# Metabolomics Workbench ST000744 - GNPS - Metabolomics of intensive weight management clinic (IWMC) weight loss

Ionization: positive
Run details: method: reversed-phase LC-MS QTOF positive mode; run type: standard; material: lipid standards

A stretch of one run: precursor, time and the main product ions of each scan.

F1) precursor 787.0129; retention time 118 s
104.1067 2
473.2637 20
532.3364 100
533.3411 5
787.0132 29

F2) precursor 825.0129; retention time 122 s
104.1086 28
473.2602 24
532.3374 100
533.3455 12
551.5001 16
721.2582 16
722.1180 26
763.2472 32
765.1334 24
765.1929 24
765.2552 16
765.3091 31
794.9904 75
825.0129 70

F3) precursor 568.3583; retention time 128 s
86.0963 1
124.9981 1
184.0728 40
316.1204 1
385.2957 1
492.3427 2
510.3540 11
551.3232 1
568.3610 100

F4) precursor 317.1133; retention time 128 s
59.0635 3
86.0937 2
102.1299 1
154.9384 3
185.1241 2
196.9415 2
241.1956 1
256.9642 33
274.9834 1
275.1606 1
299.2117 2
300.2497 3
300.2688 2
317.1177 100

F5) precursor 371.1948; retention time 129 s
59.0637 64
88.1104 4
129.0534 18
165.0844 4
166.9527 10
241.1814 5
259.1914 6
268.2690 5
268.9776 41
326.9312 12
354.3484 14
355.0807 4
356.2176 6
371.1993 100

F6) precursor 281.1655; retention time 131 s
57.0722 1
65.0408 1
93.0353 2
121.0276 3
122.0323 3
123.0327 3
149.0225 54
150.0258 79
151.0267 100
205.0844 3
206.0910 8
207.0920 17
264.1492 1
281.1629 26

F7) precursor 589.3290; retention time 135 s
59.0624 10
311.2559 12
529.1108 2
589.3345 100

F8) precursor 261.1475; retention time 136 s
98.9747 100
99.9786 27
140.0017 28
141.0020 23
141.0430 8
158.9959 23
159.0311 20
159.9991 21
160.0336 18
201.0661 16
202.1050 11
220.0574 11
220.1005 8
226.1811 8

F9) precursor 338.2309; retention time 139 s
59.0626 100
60.0650 11
60.0833 18
88.1133 2
149.0209 3
149.0291 3
171.1340 2
205.0945 2
256.9710 3
277.9616 4
279.1570 4
280.0927 11
296.9480 2
321.1770 5

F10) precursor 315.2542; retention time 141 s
59.0632 17
60.0458 7
81.0732 5
86.0980 16
88.1109 16
91.0514 33
150.0254 30
172.0879 15
185.1246 35
228.1680 17
242.1979 4
297.2155 10
298.2811 15
315.2541 100

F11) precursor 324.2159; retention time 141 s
97.0629 6
117.0893 3
149.0206 10
176.9628 5
201.0386 6
205.0858 8
222.8797 4
223.1316 2
279.0975 9
307.1817 5
307.2683 9
324.2185 100

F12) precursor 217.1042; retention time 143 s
54.9841 7
59.0613 1
69.0734 4
98.9786 24
115.9651 6
146.1053 3
155.0841 1
157.0221 19
157.1059 3
158.0077 9
158.0179 10
175.9814 3
217.1054 100

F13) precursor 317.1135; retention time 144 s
86.0950 8
98.9751 6
136.9338 2
194.9636 4
196.9186 3
256.9502 5
256.9636 36
257.9597 3
275.1504 7
299.1900 7
317.1172 100

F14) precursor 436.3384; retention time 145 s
71.0871 10
113.0599 5
149.0242 54
213.9433 2
217.0553 21
261.0457 61
279.1597 19
377.1242 100
391.2824 32
395.0999 42
401.2750 10
419.3235 30
419.3760 46

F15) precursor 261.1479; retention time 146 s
98.9777 100
99.9775 34
139.9982 35
141.0046 28
158.9969 26
159.0325 33
160.0159 10
160.0351 19
200.0552 9
201.0224 14
201.0548 11
220.0537 9
220.0981 28
244.1182 9

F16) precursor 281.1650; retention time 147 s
65.0396 1
98.9758 1
121.0290 4
122.0325 3
123.0316 3
149.0232 54
150.0266 77
151.0275 100
205.0797 3
205.0927 2
206.0891 8
207.0910 19
264.1577 1
281.1653 27

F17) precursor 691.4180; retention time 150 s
301.1418 30
413.2654 100
691.4248 35

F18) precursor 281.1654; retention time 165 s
58.0739 1
93.0343 1
121.0290 4
122.0290 2
123.0318 4
149.0229 58
150.0262 82
151.0283 100
160.9870 1
203.0546 2
205.0864 5
206.0895 6
207.0922 18
281.1629 20

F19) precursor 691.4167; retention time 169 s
301.1411 29
413.2661 100
691.4204 33

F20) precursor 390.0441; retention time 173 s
88.1133 13
111.0891 11
129.0548 13
149.0220 22
281.2524 17
348.9939 17
349.0603 19
349.0773 14
355.0673 15
355.2444 23
355.2876 33
372.3091 12
373.1996 25
373.3228 100

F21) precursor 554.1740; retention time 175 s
73.0476 1
207.0323 8
223.0633 21
266.9981 15
281.0508 18
297.0812 6
341.0195 3
355.0702 58
371.1006 100
429.0849 2
445.1230 2
519.1426 5
537.1476 10
554.1752 32

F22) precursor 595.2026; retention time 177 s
59.0625 16
256.9678 2
317.1160 12
413.2678 2
414.9722 2
468.8755 2
470.8944 2
532.8439 3
535.1038 2
535.1302 4
535.2299 2
550.9089 2
577.1926 3
595.2036 100

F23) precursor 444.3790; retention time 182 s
59.0624 26
88.1105 1
102.1278 1
139.1107 2
185.1169 10
297.2465 1
301.1417 2
309.2148 2
310.2150 5
324.2291 2
409.2524 1
427.3036 3
427.3772 12
444.3792 100

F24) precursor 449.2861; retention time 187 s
59.0624 100
104.9919 1
315.2266 1
367.2807 21
389.2650 4

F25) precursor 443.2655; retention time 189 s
191.0248 1
309.2103 85
323.2221 1
327.2224 2
365.2441 1
383.2477 13
443.2663 100

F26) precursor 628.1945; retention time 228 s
207.0319 6
223.0632 23
241.0726 3
266.9988 18
281.0507 18
297.0828 8
341.0179 17
355.0704 85
371.1023 100
429.0893 14
445.1229 29
593.1584 8
611.1661 6
628.1957 91

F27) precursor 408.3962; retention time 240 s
57.0733 2
59.0630 2
71.0865 3
113.1324 3
121.0283 2
149.0229 100
167.0337 15
261.1464 4
279.1592 9
391.2843 60
391.3421 1
408.3950 5

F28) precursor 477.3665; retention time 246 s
59.0627 30
86.0733 5
86.0953 1
88.1142 1
149.0237 4
167.0358 1
301.1412 1
352.4146 2
372.9377 1
391.2893 4
460.2834 7
477.3703 100

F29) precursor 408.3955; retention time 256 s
57.0721 2
71.0863 3
113.1333 3
121.0291 1
149.0228 100
167.0329 15
261.1480 4
279.1596 12
391.2842 69
408.3950 3

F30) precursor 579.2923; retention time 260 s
301.1404 100
579.2930 22

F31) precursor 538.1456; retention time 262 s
191.0004 2
207.0323 42
209.0110 2
223.0631 98
225.0417 2
281.0511 100
297.0817 16
299.0615 18
326.9654 2
415.0403 3
480.2593 8
503.1093 10
521.1213 54
538.1468 68

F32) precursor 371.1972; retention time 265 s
59.0622 73
71.0873 6
101.0596 23
111.0434 35
129.0540 100
147.0638 30
166.9515 10
241.1805 36
259.1899 42
268.2603 7
268.9759 44
354.3460 12
355.0635 5
371.1958 93

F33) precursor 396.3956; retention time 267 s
59.0629 88
88.1133 3
117.1018 2
118.1285 3
154.0288 4
284.1619 2
295.1860 5
350.3554 3
351.3373 4
351.3553 2
361.3009 2
378.1341 6
379.2882 2
396.3915 100

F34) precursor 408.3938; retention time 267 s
57.0727 2
59.0616 2
71.0874 3
113.1323 3
121.0281 2
149.0232 100
167.0339 15
261.1493 4
279.1598 12
391.2839 80
408.3943 4

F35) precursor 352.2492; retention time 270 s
59.0617 1
74.0977 100
88.1119 4
149.0268 2
232.9231 2
270.2797 3
274.9427 3
279.0940 5
279.1557 2
317.1231 1
335.2236 3
335.2877 3
335.3102 1
352.2486 63

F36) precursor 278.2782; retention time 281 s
98.9752 4
121.0284 3
149.0228 100
158.0117 8
205.0857 26
218.0680 1

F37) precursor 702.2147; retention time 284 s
223.0634 9
266.9988 6
281.0511 11
297.0831 7
315.0936 2
341.0180 16
355.0695 39
371.1013 43
429.0882 30
445.1199 32
519.1393 3
667.1777 11
685.1892 2
702.2138 100

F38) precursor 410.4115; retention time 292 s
59.0621 38
132.1388 26
149.0226 45
150.0262 39
151.0290 23
167.0340 5
168.0370 12
169.0366 6
263.1506 6
281.1670 4
349.9714 5
393.2892 84
393.3426 4
410.4096 100

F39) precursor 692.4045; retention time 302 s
301.1411 30
302.1447 22
413.2670 68
414.2709 100

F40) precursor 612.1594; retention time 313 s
207.0309 12
223.0626 24
265.0201 2
267.0003 6
281.0515 100
297.0828 64
299.0627 10
355.0706 80
371.1021 4
373.0830 10
489.9405 2
505.1013 2
595.1393 30
612.1661 100

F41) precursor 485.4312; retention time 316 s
59.0629 23
256.2651 1
301.1403 1
424.9778 1
468.3513 1
468.3857 1
485.4315 100

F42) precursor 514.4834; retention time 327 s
88.1120 80
113.0595 5
301.1309 4
329.2001 4
413.2618 56
441.3376 6
454.1768 7
454.8794 3
479.3710 7
496.4174 11
497.4060 8
497.4213 4
497.4731 11
514.4861 100

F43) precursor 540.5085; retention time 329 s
59.0622 16
88.1132 3
223.0597 1
262.1153 7
264.2745 2
301.1413 3
464.4480 5
480.1292 2
482.4469 2
505.4528 3
523.3774 3
523.4241 6
523.4839 2
540.5080 100

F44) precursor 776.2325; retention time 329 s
223.0634 4
266.9994 3
281.0496 10
297.0847 4
341.0194 8
355.0699 25
371.1025 28
389.1120 2
429.0892 13
445.1202 16
503.1071 10
519.1383 4
741.1992 13
776.2343 100

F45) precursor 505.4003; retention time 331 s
59.0623 24
71.0863 2
115.0909 2
391.2983 3
392.2930 3
487.1467 2
505.3992 100

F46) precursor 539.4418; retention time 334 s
59.0617 17
71.0615 1
88.1124 9
182.1164 1
261.1107 13
413.2515 1
452.4005 1
452.4187 1
481.2292 1
481.2661 4
495.3078 4
522.4028 5
522.4445 1
539.4421 100

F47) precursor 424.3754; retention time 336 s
59.0598 3
83.0871 2
88.1144 3
90.0201 5
102.1318 1
149.0275 7
172.0963 25
239.1494 5
323.2160 4
364.9991 2
407.3006 1
407.3291 6
407.3917 3
424.3754 100

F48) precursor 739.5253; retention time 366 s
59.0626 4
556.5078 55
680.5012 100
737.2114 3

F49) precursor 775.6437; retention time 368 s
184.0728 20
717.5900 100
775.6440 19

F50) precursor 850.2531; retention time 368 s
223.0638 3
266.9986 3
281.0521 8
297.0832 2
341.0192 7
355.0699 29
371.1008 23
429.0885 11
445.1174 16
503.1060 4
519.1352 2
577.1285 2
815.2134 12
850.2526 100

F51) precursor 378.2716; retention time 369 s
86.0962 3
100.1140 12
118.9237 5
136.9336 4
162.9471 22
222.0218 6
256.9660 4
257.9638 4
259.1603 3
264.2679 10
343.2190 4
369.2684 32
369.7601 2
378.2737 100

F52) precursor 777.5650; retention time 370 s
184.0735 13
185.0767 4
186.0775 1
556.5066 2
680.4957 3
718.0241 2
718.5950 14
719.5987 100
739.5729 9
740.5807 1
747.5548 5
748.0522 1
777.5689 15

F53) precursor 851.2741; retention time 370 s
281.0551 23
341.0202 27
342.0199 19
355.0693 100
356.0726 76
371.1026 79
372.1044 65
429.0847 26
430.0859 44
445.1198 45
446.1276 43
739.5714 17
791.5205 62
816.2160 61

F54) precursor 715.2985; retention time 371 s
59.0617 100
59.0726 100

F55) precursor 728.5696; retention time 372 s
184.0717 23
516.5223 1
534.5320 3
556.5125 14
680.4972 18
680.5359 1
699.0286 1
699.5878 1
717.5889 100
718.5880 4
728.5771 45

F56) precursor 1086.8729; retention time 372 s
184.0782 13
556.5015 3
680.5093 11
717.5944 100
718.5994 8
729.0914 4
739.5431 8
739.5836 70
740.5350 2
740.5840 30
741.5796 5
1055.5758 3
1086.8833 90

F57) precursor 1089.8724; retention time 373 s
664.5338 6
680.4774 2
680.5050 7
723.5776 14
723.6059 17
723.6334 6
739.5715 100
740.5703 10
740.5980 5
741.5570 10
1030.4578 6
1089.8766 91

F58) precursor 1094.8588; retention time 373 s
129.0540 1
534.5098 3
736.5756 4
739.5558 1
739.5870 9
740.5821 11
828.1025 3
990.6194 4
1094.8596 100

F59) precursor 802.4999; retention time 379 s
136.9309 1
223.9673 4
413.2743 1
445.2030 18
463.2001 3
532.2355 20
550.2477 1
579.5212 1
579.5393 1
715.4597 38
717.5876 2
802.4991 100

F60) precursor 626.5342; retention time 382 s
139.1133 4
147.1119 3
155.1047 3
165.1292 4
197.1506 5
217.1420 5
277.2152 29
291.2304 6
295.2275 49
309.2421 67
327.2527 44
591.5012 21
609.5079 100
626.5316 89

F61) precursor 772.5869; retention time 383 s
254.2607 2
329.3010 1
579.5366 4
580.5236 5
580.5486 9
581.5394 64
581.5902 2
581.6889 1
582.5414 33
583.5490 100
755.5655 17
772.5884 44

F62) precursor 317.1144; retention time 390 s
128.9487 4
256.9607 32
282.2278 6
317.1145 100

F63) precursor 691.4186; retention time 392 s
301.1406 28
413.2660 100
691.4185 37

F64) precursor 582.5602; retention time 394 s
59.0633 30
301.1385 100
302.1426 44
302.1593 20
303.1605 41
304.1394 33
304.1548 20
491.3629 75
491.3952 42
547.4075 26
547.4322 18
547.4768 26
564.5178 18
565.4370 36

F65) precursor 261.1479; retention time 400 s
59.0634 3
98.9738 100
99.9789 4
139.9961 21
141.0052 39
159.0390 16
159.9990 11

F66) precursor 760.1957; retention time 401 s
184.0722 62
223.0642 4
266.9999 8
281.0524 8
297.0860 3
341.0162 5
355.0688 44
371.0979 38
429.0854 6
429.1028 7
445.1099 13
445.1303 6
700.4905 2
760.2023 100

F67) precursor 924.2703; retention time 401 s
223.0622 2
266.9991 2
281.0512 5
297.0828 2
341.0172 7
355.0705 23
371.1004 23
429.0881 19
445.1184 15
503.1103 3
519.1387 3
651.1436 1
889.2307 14
924.2707 100

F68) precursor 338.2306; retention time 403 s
59.0625 100
60.0647 19
60.0829 12
88.1120 3
149.0249 4
205.0851 2
218.1825 2
246.1954 2
255.1470 2
256.2698 6
279.0876 3
279.1455 5
280.1005 10
321.3316 5

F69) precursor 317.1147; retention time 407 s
59.0577 1
59.0658 1
88.1066 1
98.9781 3
128.9494 1
197.0923 2
199.0489 2
256.9627 24
257.2375 1
258.2617 2
282.2489 3
282.2585 3
300.2302 5
317.1148 100

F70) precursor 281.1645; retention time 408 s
93.0347 1
121.0286 3
122.0311 4
123.0336 2
149.0231 54
150.0258 94
151.0285 100
205.0872 4
206.0905 9
207.0917 18
281.1649 26

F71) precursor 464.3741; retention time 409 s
74.0977 53
88.1130 2
207.0372 1
339.3375 1
341.0208 2
341.0561 1
343.0217 2
354.3849 1
391.2832 1
417.3197 2
429.0957 1
447.1112 1
447.3730 1
464.3728 100

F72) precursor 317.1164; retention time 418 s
59.0600 1
86.1072 1
88.1062 1
98.9774 4
102.0891 1
123.1151 2
128.9517 1
233.1408 1
256.9655 17
256.9911 2
259.1837 2
260.1265 2
299.2542 2
317.1148 100

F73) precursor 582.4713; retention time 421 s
137.0925 2
165.0908 35
181.0511 2
193.0865 10
211.0968 19
301.1395 3
302.1423 3
303.1499 2
453.3405 4
463.3795 51
547.4670 9
565.4752 2
565.5063 3
582.4752 100

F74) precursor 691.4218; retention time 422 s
301.1411 30
413.2661 100
691.4193 38

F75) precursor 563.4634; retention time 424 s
139.0384 5
181.0509 11
199.0568 3
209.1149 18
237.1115 23
265.1837 3
285.1682 9
293.1752 17
451.3396 8
451.3599 7
507.4070 19
518.4728 15
528.4492 6
563.4683 100

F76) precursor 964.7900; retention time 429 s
413.2664 16
574.5153 100
964.7886 63

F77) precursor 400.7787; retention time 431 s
71.0859 4
86.1014 2
88.1143 3
95.0854 1
125.0001 5
309.2122 100
311.3030 8
340.9582 2
341.0826 2
341.1103 6
400.7809 42

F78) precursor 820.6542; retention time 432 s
184.0731 10
762.6021 100
820.6559 23

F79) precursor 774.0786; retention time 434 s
184.0725 25
579.5353 22
580.5475 6
601.5205 7
601.5519 4
602.5200 6
725.4711 4
725.5138 4
726.5284 10
731.4375 3
762.6024 100
763.6042 88
764.5132 8
774.0858 24

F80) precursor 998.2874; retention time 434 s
266.9962 2
281.0484 5
341.0184 4
355.0715 12
371.1010 14
429.0909 11
445.1248 9
503.1083 6
519.1462 2
579.5321 7
593.1584 1
720.5571 13
963.2560 9
998.2900 100

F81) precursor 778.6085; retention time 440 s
59.0625 1
473.3313 1
579.5350 43
593.5584 1
720.5537 28
743.6247 3
778.6087 100

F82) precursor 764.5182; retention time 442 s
184.0729 15
185.0762 4
186.0774 2
327.2896 1
340.2858 1
494.2690 1
579.5350 100
764.5112 19

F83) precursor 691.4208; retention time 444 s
301.1410 28
413.2648 100
691.4203 35

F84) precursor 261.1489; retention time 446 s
98.9740 100
99.9774 9
140.0020 25
141.0020 4
159.0003 22
159.0306 9
160.0048 13
160.0358 36
201.0631 20
242.9843 6

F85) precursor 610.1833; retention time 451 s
73.0505 2
149.0424 2
221.0852 9
267.0023 10
281.0432 7
355.0686 40
400.9757 7
415.0316 7
489.0511 7
575.4813 1
575.5100 2
593.1538 2
610.1832 100

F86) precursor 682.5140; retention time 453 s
440.2056 2
441.2087 2
495.2673 2
496.2706 8
497.2729 11
552.3326 8
553.3369 17
608.3939 7
609.3990 29
664.4597 3
665.4617 100

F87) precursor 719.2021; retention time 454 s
185.0801 20
301.1481 100
659.2340 37

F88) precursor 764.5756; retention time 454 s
102.1279 19
184.0736 1
495.2664 1
551.3287 2
579.5359 19
607.3940 3
663.4526 11
762.1393 1
764.5741 100

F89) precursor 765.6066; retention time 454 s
102.1283 99
103.1314 17
552.3289 5
579.5358 9
580.5392 100
608.3904 13
663.4601 20
664.4562 62

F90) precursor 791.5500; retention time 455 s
87.0566 8
129.1016 27
671.4556 1
685.4361 14
731.4390 1
731.4584 1
750.3925 1
791.5527 100

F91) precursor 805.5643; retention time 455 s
142.1346 2
143.1165 37
143.1544 100
413.2620 8
414.2701 11
414.2836 4
415.2687 7
450.2885 3
685.4125 4
687.4402 6
745.4180 6
745.4421 19
745.4777 6
745.5158 10
